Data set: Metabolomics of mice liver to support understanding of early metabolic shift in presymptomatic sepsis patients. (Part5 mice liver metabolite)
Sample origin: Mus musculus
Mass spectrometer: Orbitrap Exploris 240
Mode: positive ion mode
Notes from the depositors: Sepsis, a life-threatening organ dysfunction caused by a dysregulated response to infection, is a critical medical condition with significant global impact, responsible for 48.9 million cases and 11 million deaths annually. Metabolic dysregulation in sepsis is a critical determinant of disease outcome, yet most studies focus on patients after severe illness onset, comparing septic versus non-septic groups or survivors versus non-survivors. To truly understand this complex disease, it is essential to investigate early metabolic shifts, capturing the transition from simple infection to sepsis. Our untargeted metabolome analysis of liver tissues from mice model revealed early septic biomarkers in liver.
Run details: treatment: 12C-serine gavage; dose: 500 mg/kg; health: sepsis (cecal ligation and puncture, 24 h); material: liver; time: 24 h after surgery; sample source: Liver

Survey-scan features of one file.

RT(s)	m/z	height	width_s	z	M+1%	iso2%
545	397.236	5.3e5	6	1	29	-
545	375.255	3.0e5	5	-	-	-
545	835.625	2.4e5	6	-	-	-
545	659.983	1.6e5	19	-	-	-
545	396.240	1.6e5	5	-	-	-
545	102.128	1.2e5	23	-	-	-
546	283.175	1.6e5	78	-	-	-
546	174.128	1.5e5	79	-	-	-
546	136.022	1.4e5	67	-	-	-
546	252.997	1.2e5	21	-	-	-
547	321.167	6.7e5	3	-	-	-
547	297.082	2.4e5	5	-	-	-
547	116.107	1.8e5	23	-	-	-
547	592.129	2.5e5	3	-	-	-
547	791.031	1.8e5	10	-	-	-
547	173.078	1.5e5	22	-	-	-
547	84.081	1.4e5	9	-	-	-
548	363.320	3.7e5	3	-	-	-
548	421.323	3.2e5	3	-	-	-
548	710.433	2.8e5	7	-	-	-
548	163.112	1.7e5	8	-	-	-
548	141.091	1.2e5	5	-	-	-
549	709.535	2.4e5	6	-	-	-
549	415.210	1.2e5	10	-	-	-
549	280.105	1.2e5	8	-	-	-
549	834.451	3.7e5	3	-	-	-
549	361.327	1.1e5	5	-	-	-
550	467.205	3.1e5	3	-	-	-
550	747.825	2.5e5	14	-	-	-
550	710.234	2.4e5	5	-	-	-
550	445.223	2.3e5	3	-	-	-
550	749.347	1.9e5	7	-	-	-
550	750.715	1.4e5	6	-	-	-
550	366.865	1.3e5	8	-	-	-
550	269.210	1.2e5	6	-	-	-
551	423.241	6.2e5	4	-	-	-
551	709.335	6.2e5	12	-	-	-
551	789.368	2.3e5	6	-	-	-
551	886.164	2.0e5	5	-	-	-
551	683.294	2.0e5	9	-	-	-
551	572.437	1.8e5	6	-	-	-
551	678.338	1.5e5	6	-	-	-
551	886.477	5.1e5	3	-	-	-
551	834.038	4.1e5	7	-	-	-
551	255.232	3.7e5	12	-	-	-
551	945.376	3.3e5	5	-	-	-
551	746.878	3.2e5	11	-	-	-
551	748.825	2.3e5	6	-	-	-
551	422.311	1.8e5	3	-	-	-
551	685.435	1.6e5	7	-	-	-
551	172.153	1.4e5	24	-	-	-
551	616.462	1.2e5	5	-	-	-
551	239.163	1.2e5	8	-	-	-
552	427.267	5.7e5	5	-	-	-
552	326.378	3.3e5	3	-	-	-
552	484.384	3.1e5	5	-	-	-
552	709.035	2.4e5	5	-	-	-
552	528.411	2.3e5	7	-	-	-
552	387.274	2.2e5	4	-	-	-
552	213.185	1.6e5	3	-	-	-
552	790.919	1.6e5	4	-	-	-
553	308.280	6.1e5	6	-	-	-
553	709.135	5.2e5	9	-	-	-
553	352.306	5.1e5	8	1	21	-
553	886.290	4.5e5	12	-	-	-
553	396.332	3.6e5	9	-	-	-
553	675.509	2.9e5	12	-	-	-
553	440.358	2.7e5	8	-	-	-
553	226.141	1.5e5	7	-	-	-
553	237.221	1.4e5	6	-	-	-
553	123.080	1.1e5	8	-	-	-
553	746.773	5.7e5	10	-	-	-
553	787.815	5.6e5	11	3	172	-
553	335.279	5.1e5	9	-	-	-
553	709.485	4.5e5	11	-	-	-
553	675.557	3.2e5	7	-	-	-
553	791.145	2.6e5	4	-	-	-
553	788.370	2.5e5	7	-	-	-
553	749.190	1.9e5	7	-	-	-
553	100.112	1.2e5	6	-	-	-
553	217.068	1.1e5	6	-	-	-
554	834.156	5.6e5	9	-	-	-
554	945.442	2.6e5	13	-	-	-
555	709.435	6.6e5	12	-	-	-
555	788.260	6.3e5	7	-	-	-
555	834.392	5.8e5	12	-	-	-
555	834.568	5.0e5	5	1	35	-
555	834.511	4.8e5	8	1	58	-
555	749.032	4.3e5	3	-	-	-
555	787.704	4.0e5	5	2	124	-
555	746.825	3.8e5	11	-	-	-
555	835.333	3.7e5	6	-	-	-
555	746.352	2.9e5	12	-	-	-
555	253.216	1.5e5	26	-	-	-
555	109.101	4.8e5	5	-	-	-
555	886.540	4.7e5	4	-	-	-
555	415.210	3.9e5	5	-	-	-
555	835.626	3.6e5	5	-	-	-
555	789.093	3.4e5	11	-	-	-
555	372.347	3.4e5	3	-	-	-
555	945.309	3.1e5	9	-	-	-
555	675.462	2.9e5	8	-	-	-
555	710.334	2.8e5	9	-	-	-
555	712.081	2.5e5	9	-	-	-
555	709.634	2.4e5	9	-	-	-
555	711.881	2.0e5	5	-	-	-
555	377.253	1.9e5	3	-	-	-
556	709.185	5.7e5	6	-	-	-
556	318.245	5.1e5	4	-	-	-
556	579.404	4.9e5	3	-	-	-
556	834.449	4.4e5	5	-	-	-
556	834.097	4.4e5	9	-	-	-
556	385.292	4.2e5	3	-	-	-
556	95.085	4.1e5	6	-	-	-
556	789.148	4.0e5	9	-	-	-
556	301.218	3.8e5	4	-	-	-
556	323.200	3.6e5	4	-	-	-
556	201.185	3.6e5	3	-	-	-
556	306.264	3.5e5	4	-	-	-
556	747.983	2.8e5	5	-	-	-
556	709.535	2.8e5	6	-	-	-
556	503.205	2.8e5	4	-	-	-
556	675.604	2.4e5	12	-	-	-
556	834.744	2.4e5	8	-	-	-
556	788.427	2.1e5	5	-	-	-
556	886.665	2.1e5	8	-	-	-
556	81.070	2.0e5	14	-	-	-
557	746.404	6.8e5	5	-	-	-
557	834.274	6.4e5	9	-	-	-
557	886.416	6.1e5	7	-	-	-
557	834.331	6.1e5	5	-	-	-
557	310.238	5.7e5	4	-	-	-
557	784.091	4.5e5	5	-	-	-
557	886.353	4.2e5	14	-	-	-
557	789.257	3.9e5	4	-	-	-
557	789.204	3.8e5	12	-	-	-
557	791.255	3.8e5	5	-	-	-
557	503.822	3.7e5	10	-	-	-
557	749.346	3.5e5	5	-	-	-
557	746.721	6.0e5	5	1	57	-
557	791.088	5.5e5	5	-	-	-
557	747.614	3.7e5	6	-	-	-
557	747.772	3.6e5	8	1	77	-
557	789.315	3.2e5	13	-	-	-
557	749.399	3.2e5	13	-	-	-
557	788.316	3.0e5	3	-	-	-
557	637.468	2.1e5	24	2	86	-
558	233.190	3.2e5	4	-	-	-
558	710.283	3.1e5	11	-	-	-
558	746.928	2.0e5	7	-	-	-
558	886.227	1.8e5	7	-	-	-
558	837.447	1.5e5	7	-	-	-
558	257.247	1.5e5	7	-	-	-
559	373.306	6.1e5	4	1	23	-
560	214.217	1.6e5	3	-	-	-
560	115.039	1.4e5	13	-	-	-
560	190.077	1.1e5	5	-	-	-
561	531.257	4.9e5	4	-	-	-
561	248.900	1.0e5	5	-	-	-
561	387.274	5.5e5	9	1	27	-
561	376.298	1.0e5	3	-	-	-
561	115.075	9.8e4	5	-	-	-
561	129.053	8.9e4	5	-	-	-
562	217.068	1.2e5	6	-	-	-
563	615.456	2.3e5	20	2	71	-
563	834.039	1.4e5	4	-	-	-
563	247.227	4.5e5	7	-	-	-
563	623.453	1.4e5	13	-	-	-
564	115.039	1.6e5	5	-	-	-
564	355.285	1.2e5	3	-	-	-
564	886.475	1.0e5	5	-	-	-
564	395.277	9.5e4	5	-	-	-
564	189.112	9.0e4	5	-	-	-
564	267.268	2.5e5	11	-	-	-
564	253.216	2.1e5	11	-	-	-
564	98.096	1.1e5	13	-	-	-
564	263.889	1.1e5	9	-	-	-
564	391.361	8.1e4	4	-	-	-
565	405.285	6.8e5	5	1	26	23
565	473.345	2.6e5	3	-	-	-
565	402.339	2.2e5	10	-	-	-
565	443.241	1.4e5	7	-	-	-
565	623.954	1.1e5	7	-	-	-
565	322.952	1.0e5	5	-	-	-
566	271.190	3.7e5	4	-	-	-
566	293.173	2.5e5	3	-	-	-
566	288.217	2.5e5	3	-	-	-
566	719.445	2.4e5	5	2	93	-
566	739.606	2.4e5	8	1	58	-
566	741.460	2.2e5	5	2	62	-
566	413.251	1.9e5	3	-	-	-
566	225.148	1.0e5	7	-	-	-
566	390.358	3.8e5	10	-	-	-
566	344.226	3.3e5	10	-	-	-
566	349.181	1.4e5	4	-	-	-
566	416.355	1.1e5	6	-	-	-
566	125.096	9.4e4	5	-	-	-
566	134.959	8.1e4	7	-	-	-
567	697.432	4.4e5	5	2	77	-
567	364.227	2.1e5	4	-	-	-
567	168.919	1.1e5	7	-	-	-
567	219.174	9.6e4	3	-	-	-
568	393.309	1.9e5	4	-	-	-
568	601.440	1.6e5	11	-	-	-
568	476.307	9.7e4	6	-	-	-
568	282.883	8.8e4	14	-	-	-
568	675.419	6.3e5	5	2	74	-
569	332.860	9.8e4	3	-	-	-
569	139.112	8.5e4	5	-	-	-
570	500.819	1.1e5	8	-	-	-
570	121.101	8.8e4	7	-	-	-
571	660.489	2.0e5	3	-	-	-
571	601.941	1.3e5	7	-	-	-
572	513.322	1.2e5	9	-	-	-
572	269.209	3.1e5	5	-	-	-
572	264.253	2.9e5	3	-	-	-
572	616.462	2.7e5	5	-	-	-
572	280.225	2.6e5	5	-	-	-
572	572.437	2.6e5	5	-	-	-
572	434.277	1.3e5	7	-	-	-
572	395.277	9.2e4	3	-	-	-
572	99.044	9.1e4	7	-	-	-
573	528.411	3.5e5	3	-	-	-
573	361.222	2.0e5	6	-	-	-
573	175.090	9.4e4	5	-	-	-
573	72.044	8.9e4	9	-	-	-
574	484.384	3.8e5	4	-	-	-
574	782.570	1.1e5	12	-	-	-
574	535.335	9.9e4	12	-	-	-
574	188.128	9.3e4	8	-	-	-
574	323.916	7.0e4	5	-	-	-
574	600.468	6.8e5	4	1	35	-
574	352.306	4.1e5	4	-	-	-
574	440.358	3.9e5	4	-	-	-
574	478.304	2.9e5	9	-	-	-
574	120.102	9.7e4	12	-	-	-
574	701.410	9.4e4	5	-	-	-
574	85.101	9.3e4	4	-	-	-
575	396.332	5.0e5	4	-	-	-
575	308.280	4.5e5	5	-	-	-
575	335.279	4.4e5	4	-	-	-
576	284.331	5.7e5	7	1	22	-
576	294.920	3.0e5	6	-	-	-
576	579.426	1.7e5	9	-	-	-
576	149.961	1.1e5	8	-	-	-
576	330.337	5.7e5	4	1	23	-
576	936.568	4.2e5	10	1	62	-
576	446.774	1.1e5	3	-	-	-
576	293.209	1.0e5	4	-	-	-
576	199.126	9.8e4	86	-	-	-
576	151.112	9.5e4	97	-	-	-
577	724.451	4.8e5	4	1	39	-
577	644.494	2.5e5	4	-	-	-
577	341.172	2.3e5	5	-	-	-
577	298.274	1.4e5	7	-	-	-
577	280.263	1.2e5	5	-	-	-
577	219.174	9.8e4	122	-	-	-
578	433.274	5.1e5	8	2	39	-
578	579.928	1.2e5	9	-	-	-
578	105.070	1.0e5	5	-	-	-
578	332.860	9.8e4	6	-	-	-
578	241.216	2.1e5	6	-	-	-
578	452.280	1.9e5	10	-	-	-
578	768.477	1.9e5	3	-	-	-
578	408.253	1.7e5	8	-	-	-
579	298.347	1.4e5	4	-	-	-
579	443.241	1.1e5	3	-	-	-
579	355.286	8.7e4	3	-	-	-
580	375.290	4.9e5	4	2	37	-
580	387.274	2.4e5	7	-	-	-
580	320.243	2.0e5	5	-	-	-
580	366.777	1.5e5	3	-	-	-
580	103.050	7.2e4	5	-	-	-
580	397.304	3.7e5	4	2	41	-
580	593.443	2.5e5	18	2	71	-
580	199.133	2.2e5	5	-	-	-
580	121.101	1.3e5	16	-	-	-
580	332.279	1.3e5	5	-	-	-
580	557.348	1.1e5	9	-	-	-
580	482.405	8.5e4	38	-	-	-
581	318.264	6.4e5	7	-	-	-
581	325.178	2.6e5	7	-	-	-
581	496.306	2.4e5	10	1	38	-
581	227.164	2.2e5	10	-	-	-
581	139.112	1.7e5	6	-	-	-
581	354.270	1.0e5	63	-	-	-
581	675.418	9.7e4	5	-	-	-
581	419.818	9.2e4	3	-	-	-
581	520.333	8.2e4	5	-	-	-
582	301.216	1.5e5	3	-	-	-
582	557.915	1.0e5	5	-	-	-
582	513.322	9.8e4	27	-	-	-
582	441.330	1.3e5	3	-	-	-
583	759.572	1.1e5	28	-	-	-
583	267.231	9.8e4	9	-	-	-
584	584.358	5.8e5	10	1	38	-
584	557.414	1.7e5	11	-	-	-
584	198.185	1.1e5	104	-	-	-
584	277.180	8.0e4	43	-	-	-
584	287.149	7.6e4	12	-	-	-
584	394.330	2.8e5	3	-	-	-
584	177.112	2.2e5	4	-	-	-
584	129.055	9.3e4	13	-	-	-
584	397.272	9.2e4	27	-	-	-
584	98.079	6.6e4	19	-	-	-
585	372.347	4.5e5	4	-	-	-
585	540.332	4.0e5	9	1	36	-
585	444.362	2.9e5	5	-	-	-
585	70.073	1.1e5	11	-	-	-
585	163.075	8.4e4	3	-	-	-
586	99.044	9.5e4	73	-	-	-
586	512.795	8.5e4	26	-	-	-
586	143.070	7.6e4	20	-	-	-
586	535.400	1.3e5	13	-	-	-
586	206.089	8.6e4	76	-	-	-
586	434.852	7.5e4	16	-	-	-
586	300.290	6.3e4	7	-	-	-
587	343.296	2.1e5	9	-	-	-
587	139.075	7.1e4	5	-	-	-
587	185.154	5.9e4	3	-	-	-
588	267.194	1.8e5	5	-	-	-
588	491.309	8.1e4	35	-	-	-
588	99.080	7.4e4	14	-	-	-
588	153.127	6.6e4	3	-	-	-
588	406.121	2.0e5	5	-	-	-
588	520.333	6.9e4	3	-	-	-
589	227.201	2.9e5	5	-	-	-
589	209.190	1.8e5	7	-	-	-
589	103.050	6.6e4	7	-	-	-
589	239.200	6.5e4	5	-	-	-
590	244.227	9.3e4	31	-	-	-
590	548.452	7.7e4	7	-	-	-
590	233.190	6.7e4	8	-	-	-
590	446.801	5.5e4	6	-	-	-
590	571.429	2.3e5	21	2	68	-
590	174.962	5.8e4	5	-	-	-
591	299.222	1.2e5	3	-	-	-
591	240.232	1.1e5	5	-	-	-
591	223.169	9.1e4	8	-	-	-
591	113.096	8.9e4	17	-	-	-
591	469.296	8.0e4	5	-	-	-
591	337.932	7.1e4	3	-	-	-
592	214.216	2.2e5	3	-	-	-
592	471.796	1.6e5	7	-	-	-
592	383.141	1.6e5	3	-	-	-
592	470.812	1.2e5	13	-	-	-
592	339.214	1.1e5	3	-	-	-
592	521.772	1.0e5	8	-	-	-
592	257.247	6.6e4	7	-	-	-
592	114.066	8.7e4	87	-	-	-
592	369.384	7.7e4	8	-	-	-
592	281.912	7.3e4	6	-	-	-
592	285.298	7.0e4	11	-	-	-
593	301.237	1.6e5	4	-	-	-
593	587.868	9.9e4	26	-	-	-
593	513.387	9.2e4	11	-	-	-
593	289.274	5.8e4	4	-	-	-
594	337.272	7.9e4	9	-	-	-
595	289.237	1.6e5	5	-	-	-
595	311.219	1.2e5	7	-	-	-
595	782.570	1.2e5	39	-	-	-
595	355.246	8.4e4	3	-	-	-
595	207.159	6.4e4	5	-	-	-
595	513.889	9.3e4	5	-	-	-
595	89.071	8.3e4	13	-	-	-
595	213.160	7.5e4	3	-	-	-
595	314.269	7.4e4	3	-	-	-
595	237.185	7.3e4	6	-	-	-
595	285.206	6.9e4	7	-	-	-
595	427.378	6.6e4	7	-	-	-
596	297.242	1.3e5	15	-	-	-
596	175.090	9.1e4	38	-	-	-
596	450.306	8.6e4	3	-	-	-
596	658.474	8.3e4	3	-	-	-
596	347.125	8.2e4	7	-	-	-
596	659.480	7.2e4	5	-	-	-
596	300.290	5.8e4	5	-	-	-
596	193.122	5.6e4	4	-	-	-
597	285.242	3.0e5	10	-	-	-
597	243.195	1.5e5	9	-	-	-
597	701.409	1.3e5	214	-	-	-
597	412.378	1.2e5	4	-	-	-
597	614.448	1.2e5	4	-	-	-
597	237.221	9.2e4	22	-	-	-
597	327.078	8.3e4	11	-	-	-
597	281.912	8.1e4	7	-	-	-
597	521.773	7.8e4	9	-	-	-
597	517.778	7.4e4	10	-	-	-
597	256.300	7.4e4	3	-	-	-
597	225.185	7.1e4	14	-	-	-
597	649.303	7.0e4	15	-	-	-
597	295.226	6.9e4	5	-	-	-
597	495.224	6.8e4	13	-	-	-
597	177.956	6.2e4	13	-	-	-
597	526.432	6.2e4	7	-	-	-
597	415.211	6.0e4	9	-	-	-
597	329.211	1.9e5	5	-	-	-
597	356.352	1.4e5	4	-	-	-
597	127.112	1.4e5	9	-	-	-
597	481.817	9.1e4	22	-	-	-
